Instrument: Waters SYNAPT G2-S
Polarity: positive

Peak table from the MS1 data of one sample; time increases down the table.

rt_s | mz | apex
395 | 289.139 | 6.2e2
395 | 296.164 | 6.0e2
395 | 311.121 | 5.4e2
395 | 243.134 | 4.1e2
395 | 260.113 | 4.1e2
396 | 130.050 | 2.0e3
396 | 296.065 | 1.1e3
397 | 395.095 | 7.0e2
397 | 305.182 | 4.4e2
397 | 198.114 | 3.9e2
398 | 275.069 | 1.7e3
398 | 453.142 | 1.6e3
398 | 379.120 | 1.2e3
398 | 254.102 | 8.4e2
398 | 338.171 | 7.2e2
398 | 247.075 | 4.6e2
398 | 614.207 | 4.3e2
398 | 141.103 | 4.3e2
399 | 332.094 | 9.0e2
399 | 180.102 | 5.6e2
399 | 333.110 | 4.4e2
399 | 310.114 | 4.2e2
400 | 187.108 | 1.4e3
400 | 302.181 | 6.7e2
400 | 331.161 | 6.6e2
400 | 345.176 | 4.6e2
400 | 196.061 | 4.5e2
401 | 173.092 | 1.2e3
401 | 256.080 | 8.6e2
401 | 167.034 | 5.4e2
401 | 147.044 | 5.0e2
401 | 171.098 | 3.9e2
402 | 362.216 | 1.1e3
402 | 332.206 | 1.0e3
402 | 138.022 | 6.3e2
402 | 810.419 | 6.1e2
402 | 132.012 | 4.8e2
402 | 239.139 | 4.7e2
402 | 297.111 | 4.3e2
402 | 317.173 | 4.3e2
